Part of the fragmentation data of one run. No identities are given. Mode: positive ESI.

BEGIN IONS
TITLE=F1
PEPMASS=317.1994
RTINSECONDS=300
317.198 362
271.189 396
269.175 90
199.090 83
189.105 124
187.090 143
163.087 106
150.075 94
149.070 999
147.054 123
145.073 97
133.073 141
109.069 197
107.017 84
END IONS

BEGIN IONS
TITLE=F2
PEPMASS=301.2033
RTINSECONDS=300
301.204 154
255.194 286
241.174 140
199.090 137
193.101 148
187.090 999
173.109 178
159.092 151
147.090 325
145.075 321
143.060 191
133.075 245
123.086 279
109.070 161
END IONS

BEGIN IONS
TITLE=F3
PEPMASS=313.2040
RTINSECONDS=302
313.204 121
253.178 105
238.155 132
223.091 73
171.056 101
159.091 93
149.070 148
147.089 105
146.077 153
145.075 999
133.072 98
121.070 79
119.054 74
105.037 102
END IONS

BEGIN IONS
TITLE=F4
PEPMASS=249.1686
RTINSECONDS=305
249.168 306
194.103 45
193.101 999
175.089 63
159.054 37
148.063 41
137.031 252
133.038 48
131.057 39
124.057 125
123.051 43
END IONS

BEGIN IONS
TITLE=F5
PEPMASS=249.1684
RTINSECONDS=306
249.169 395
194.105 229
193.101 999
177.137 40
175.088 89
165.087 44
148.060 106
137.031 200
124.057 278
END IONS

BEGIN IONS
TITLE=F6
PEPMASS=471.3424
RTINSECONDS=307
471.342 999
426.340 73
425.335 198
407.323 66
317.201 54
271.191 61
235.152 156
217.139 105
191.157 35
189.142 166
177.140 46
175.126 86
135.089 49
121.071 34
END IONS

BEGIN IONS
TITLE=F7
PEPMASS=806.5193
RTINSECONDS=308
806.518 999
804.457 5
803.453 6
778.525 11
335.210 20
247.114 10
207.079 11
206.108 8
END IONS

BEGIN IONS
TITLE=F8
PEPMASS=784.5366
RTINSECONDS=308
784.536 975
671.450 722
643.451 347
626.429 342
558.364 697
530.368 352
513.341 437
445.275 583
411.290 518
374.234 643
332.186 483
298.200 999
261.144 468
227.157 836
END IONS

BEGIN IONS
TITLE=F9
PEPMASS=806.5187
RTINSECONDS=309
806.519 999
804.450 6
778.524 11
349.226 6
335.207 15
317.198 7
247.115 6
207.080 10
184.051 6
END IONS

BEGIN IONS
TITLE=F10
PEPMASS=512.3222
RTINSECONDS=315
512.322 999
510.320 14
510.272 7
509.815 11
509.317 28
375.187 7
256.257 5
221.119 10
184.052 9
177.091 16
166.067 15
144.049 9
133.059 27
93.035 10
END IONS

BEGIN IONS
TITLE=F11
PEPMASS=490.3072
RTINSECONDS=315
490.308 999
488.345 7
487.803 13
487.334 12
487.294 22
471.300 7
221.120 8
177.089 24
166.066 11
155.075 7
144.050 15
133.058 36
102.036 10
89.025 18
END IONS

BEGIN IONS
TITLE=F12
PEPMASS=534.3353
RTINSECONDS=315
534.335 999
532.332 19
531.329 28
491.310 9
479.306 8
203.164 7
193.103 10
178.095 6
177.089 21
169.081 6
166.068 8
144.049 10
133.057 28
89.025 12
END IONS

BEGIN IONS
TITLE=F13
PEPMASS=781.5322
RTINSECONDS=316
781.533 999
779.432 6
END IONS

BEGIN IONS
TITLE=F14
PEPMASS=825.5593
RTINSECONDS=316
825.559 999
823.513 5
184.051 10
133.056 6
END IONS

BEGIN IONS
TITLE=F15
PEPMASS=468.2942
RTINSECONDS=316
468.294 999
466.301 10
465.293 23
451.305 6
437.230 6
235.154 9
221.120 13
177.090 15
175.128 8
149.107 11
144.048 19
135.088 6
133.057 36
89.025 13
END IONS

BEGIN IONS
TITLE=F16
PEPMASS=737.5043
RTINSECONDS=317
737.505 999
END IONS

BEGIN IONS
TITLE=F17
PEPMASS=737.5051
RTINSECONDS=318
737.505 999
END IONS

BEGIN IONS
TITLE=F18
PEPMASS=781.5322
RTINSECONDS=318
781.532 999
133.057 6
END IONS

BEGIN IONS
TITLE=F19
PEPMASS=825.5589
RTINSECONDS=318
825.559 999
823.485 8
313.262 5
227.110 6
184.052 21
133.058 10
END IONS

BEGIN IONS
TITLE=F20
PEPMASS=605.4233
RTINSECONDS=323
605.424 999
603.383 86
602.388 57
393.310 78
319.215 57
291.216 56
187.128 42
175.088 45
173.107 59
159.092 64
149.070 46
147.056 41
107.053 54
99.012 41
END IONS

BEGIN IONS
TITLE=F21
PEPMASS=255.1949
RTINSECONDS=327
185.111 475
174.113 117
173.109 999
171.093 37
170.086 39
159.095 37
144.063 37
143.058 383
132.060 87
131.057 709
129.040 174
128.033 89
117.039 89
91.019 35
END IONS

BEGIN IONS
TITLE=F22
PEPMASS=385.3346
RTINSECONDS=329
385.333 221
311.295 178
310.299 722
292.286 412
282.302 142
269.288 219
268.284 999
123.087 87
121.071 93
109.069 121
107.053 109
103.018 109
97.067 154
97.030 120
END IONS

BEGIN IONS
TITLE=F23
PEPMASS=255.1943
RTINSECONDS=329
186.114 57
185.110 613
174.114 92
173.109 999
159.091 117
157.078 41
155.036 33
144.064 91
143.059 247
133.072 43
132.060 78
131.057 784
129.039 136
128.032 79
END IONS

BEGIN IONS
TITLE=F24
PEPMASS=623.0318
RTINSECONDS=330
623.032 999
558.015 303
541.006 105
540.003 945
477.985 382
475.989 205
457.979 62
455.982 187
415.966 145
413.971 160
393.963 202
351.950 67
331.943 116
289.930 57
END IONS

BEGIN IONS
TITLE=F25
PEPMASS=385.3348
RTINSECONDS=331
385.337 235
324.315 106
311.297 244
310.296 700
292.287 290
269.289 247
268.286 999
109.069 176
103.017 150
101.040 81
97.032 96
96.047 162
95.051 183
81.034 96
END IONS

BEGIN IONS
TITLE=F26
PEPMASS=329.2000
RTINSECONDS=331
327.217 77
269.175 49
227.126 86
213.107 205
211.091 44
199.091 119
188.094 135
187.089 999
171.058 115
149.071 45
147.056 57
131.058 45
129.043 53
109.069 56
END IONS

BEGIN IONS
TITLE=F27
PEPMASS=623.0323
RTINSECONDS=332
623.031 999
558.015 312
541.007 114
540.005 922
477.985 385
475.989 232
457.979 62
455.982 209
415.965 158
413.970 146
393.963 223
351.950 86
331.943 118
289.930 77
END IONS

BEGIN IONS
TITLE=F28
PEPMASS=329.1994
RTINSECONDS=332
329.196 41
269.176 74
227.124 128
213.108 162
199.090 100
188.093 153
187.090 999
172.062 43
171.092 28
171.058 178
159.092 32
157.039 29
117.040 28
94.983 28
END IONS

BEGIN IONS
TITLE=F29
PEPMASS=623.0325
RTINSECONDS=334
623.033 999
558.016 319
541.008 101
540.005 929
477.985 320
475.989 221
457.979 65
455.981 179
415.967 138
413.970 151
393.964 199
351.950 82
331.943 117
289.929 61
END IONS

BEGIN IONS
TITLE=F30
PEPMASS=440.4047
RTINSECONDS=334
440.403 488
341.312 162
340.311 999
301.281 41
300.278 96
284.255 131
283.250 766
189.070 40
133.073 43
128.081 38
123.088 56
102.058 61
95.052 37
85.029 49
END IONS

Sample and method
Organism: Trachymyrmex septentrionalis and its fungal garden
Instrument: impact HD
Latitude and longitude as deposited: 34.93 N, 79.35 W
Material: fungus garden
Extract: dichloromethane:methanol 2:1
Title: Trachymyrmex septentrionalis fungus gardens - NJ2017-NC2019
